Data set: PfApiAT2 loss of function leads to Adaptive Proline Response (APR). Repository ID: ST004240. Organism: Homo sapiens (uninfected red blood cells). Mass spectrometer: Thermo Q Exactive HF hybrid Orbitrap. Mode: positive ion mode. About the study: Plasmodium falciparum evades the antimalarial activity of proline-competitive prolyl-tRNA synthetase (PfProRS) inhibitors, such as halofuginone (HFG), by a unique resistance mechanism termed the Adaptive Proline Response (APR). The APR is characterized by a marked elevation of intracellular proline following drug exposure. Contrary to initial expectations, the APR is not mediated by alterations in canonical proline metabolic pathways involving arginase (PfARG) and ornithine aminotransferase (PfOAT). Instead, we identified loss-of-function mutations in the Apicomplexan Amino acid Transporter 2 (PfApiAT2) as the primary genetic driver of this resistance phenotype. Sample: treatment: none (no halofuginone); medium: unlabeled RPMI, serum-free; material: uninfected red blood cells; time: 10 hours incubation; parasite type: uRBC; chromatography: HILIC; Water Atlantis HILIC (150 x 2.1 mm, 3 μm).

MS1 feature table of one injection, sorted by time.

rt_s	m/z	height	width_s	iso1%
807	72.081	3.3e5	7	-
808	124.087	3.0e5	3	-
809	186.213	5.6e5	8	-
809	118.086	1.4e6	1	-
809	102.128	5.7e5	24	-
810	186.213	4.9e5	5	-
812	118.086	1.3e6	6	-
812	114.092	3.9e5	38	-
812	187.218	2.9e5	3	-
812	144.982	5.8e5	53	-
813	75.100	4.2e5	6	-
813	186.228	5.1e5	33	-
813	214.098	3.8e5	16	-
814	129.139	9.7e5	8	-
814	188.228	7.0e5	278	-
814	72.081	3.9e5	4	-
814	186.213	5.4e5	5	-
815	200.201	3.3e5	130	-
815	187.218	3.0e5	2	-
815	202.216	2.4e6	322	-
815	125.986	9.3e5	4	-
817	72.081	2.7e5	1	-
818	187.218	2.8e5	3	-
818	203.223	2.1e6	54	13
818	118.086	1.3e6	9	-
818	125.986	1.1e6	3	-
818	124.087	2.8e5	3	-
818	146.980	2.7e5	53	-
819	84.960	4.8e5	40	-
820	187.218	2.4e5	3	-
821	186.230	5.9e5	57	-
821	214.100	4.2e5	67	-
821	72.081	3.4e5	8	-
821	129.139	9.3e5	6	-
821	131.163	6.1e5	2	-
821	124.087	2.7e5	10	-
822	186.213	5.1e5	8	-
824	216.096	2.8e5	21	-
826	125.986	9.7e5	20	-
827	143.959	2.5e5	2	-
827	141.958	1.7e6	16	-
827	159.969	6.0e5	34	-
827	184.986	3.6e5	2	-
827	797.262	4.0e5	1	-
827	228.195	2.3e5	64	-
830	759.297	2.6e5	2	-
830	720.999	2.5e5	3	-
830	756.347	3.2e5	3	-
830	758.449	3.7e5	3	-
831	798.522	2.7e5	2	-
831	759.198	3.2e5	2	-
831	758.198	2.4e5	2	-
831	758.148	2.4e5	2	73
832	720.668	2.8e5	4	-
832	795.257	2.6e5	2	-
832	799.527	3.0e5	2	-
832	754.346	3.0e5	2	-
832	799.049	2.6e5	4	-
832	758.699	3.0e5	2	-
832	798.103	3.3e5	3	-
832	793.891	2.7e5	2	-
833	691.361	2.9e5	1	-
833	765.552	2.3e5	2	-
833	796.473	4.0e5	2	-
833	796.155	3.2e5	2	-
833	756.196	2.7e5	1	-
833	719.710	2.5e5	2	-
834	756.297	4.6e5	2	83
834	754.998	3.4e5	3	-
834	798.051	2.9e5	3	-
834	689.680	3.6e5	2	-
834	722.429	3.1e5	3	-
834	755.047	2.9e5	4	-
834	690.635	2.6e5	3	-
834	799.628	2.8e5	6	-
834	722.569	4.2e5	2	-
834	798.366	4.0e5	5	-
834	753.644	3.6e5	3	-
835	688.363	7.9e5	1	-
835	759.447	4.5e5	2	-
835	759.348	4.2e5	2	-
835	720.427	3.2e5	2	-
835	657.827	3.0e5	2	-
835	798.578	2.9e5	3	-
835	718.952	2.6e5	7	-
835	631.209	4.1e5	3	-
835	756.544	4.0e5	4	-
835	794.945	3.8e5	2	-
835	795.892	2.5e5	1	-
835	759.548	2.5e5	5	-
835	721.666	3.4e5	3	-
835	729.098	2.4e5	2	-
836	798.524	5.9e5	3	23
836	720.618	5.6e5	1	-
836	722.236	3.8e5	4	-
836	686.770	2.8e5	2	-
836	796.046	2.6e5	3	-
836	687.722	2.5e5	2	-
836	755.345	2.4e5	4	130
836	689.498	3.6e5	2	-
836	759.396	2.9e5	3	-
836	719.141	2.5e5	3	-
836	755.198	6.1e5	2	-
836	718.424	3.1e5	5	-
836	755.745	3.0e5	6	86
836	720.474	5.1e5	1	-
836	720.520	4.3e5	3	-
836	759.248	4.1e5	3	-
836	718.474	3.8e5	3	-
836	793.417	3.3e5	3	-
836	723.285	2.9e5	5	-
836	631.292	2.8e5	3	-
836	799.840	2.5e5	3	-
837	796.155	7.4e5	2	-
837	719.331	4.0e5	2	-
837	723.474	3.5e5	3	-
837	687.681	3.5e5	3	-
837	793.943	3.1e5	2	-
837	722.190	3.0e5	2	-
837	686.454	2.8e5	3	-
837	794.891	5.4e5	1	-
837	754.444	4.8e5	4	-
837	795.576	3.8e5	4	-
837	753.542	3.6e5	2	-
837	799.259	3.4e5	3	-
837	689.589	3.2e5	1	-
837	720.282	3.1e5	3	-
837	722.475	2.4e5	2	-
837	721.237	2.7e6	19	-
837	688.865	7.6e5	1	-
837	798.471	5.7e5	2	-
837	719.236	5.7e5	3	-
837	718.568	4.9e5	2	-
837	794.787	4.8e5	6	-
837	759.296	3.7e5	5	-
837	794.364	3.5e5	4	-
837	755.296	3.5e5	4	71
837	793.152	3.5e5	4	-
837	756.698	3.3e5	5	-
837	718.759	3.1e5	3	-
837	765.401	2.4e5	2	-
837	795.522	2.3e5	8	-
837	719.382	2.3e5	2	-
837	797.420	1.2e6	4	-
837	688.727	1.2e6	5	-
837	758.396	6.6e5	4	-
837	658.871	5.6e5	1	-
837	794.732	5.1e5	3	-
837	797.943	4.5e5	2	-
837	758.645	4.4e5	2	54
837	794.315	4.3e5	2	-
837	718.808	3.3e5	5	-
837	754.400	3.2e5	2	-
837	793.312	3.2e5	2	-
837	793.837	3.0e5	4	-
837	757.898	3.0e5	2	-
837	759.499	2.4e5	4	-
838	756.998	9.6e5	3	-
838	755.047	5.9e5	1	-
838	754.996	5.5e5	2	-
838	798.103	5.2e5	2	46
838	794.418	3.8e5	2	-
838	718.330	3.4e5	3	-
838	754.297	3.3e5	5	-
838	719.186	3.1e5	3	-
838	658.740	8.6e5	2	-
838	796.419	5.3e5	3	-
838	757.747	4.6e5	3	-
838	687.817	4.2e5	4	-
838	792.892	2.8e5	2	-
838	688.910	2.8e5	6	-
838	793.359	2.7e5	4	-
838	756.944	2.4e5	4	-
838	755.546	2.3e5	3	-
838	758.298	5.6e5	3	-
838	794.943	5.0e5	5	-
838	794.157	4.9e5	1	-
838	722.523	3.6e5	5	-
838	798.734	3.5e5	1	-
838	798.631	3.4e5	4	-
838	799.420	3.2e5	5	-
838	721.046	8.2e5	4	-
838	796.474	4.2e5	2	-
838	758.098	3.4e5	4	-
838	791.781	3.2e5	4	-
838	723.093	3.0e5	3	-
838	793.261	2.8e5	3	-
838	720.904	2.6e5	3	-
838	794.471	2.6e5	9	-
838	754.547	2.5e5	4	-
839	688.363	1.1e6	3	-
839	688.271	6.2e5	3	-
839	720.380	5.6e5	4	-
839	658.914	4.1e5	3	-
839	756.196	3.6e5	3	-
839	756.800	3.4e5	3	-
839	755.797	3.1e5	2	-
839	740.074	2.8e5	4	-
839	795.314	2.7e5	3	-
839	687.543	2.4e5	3	-
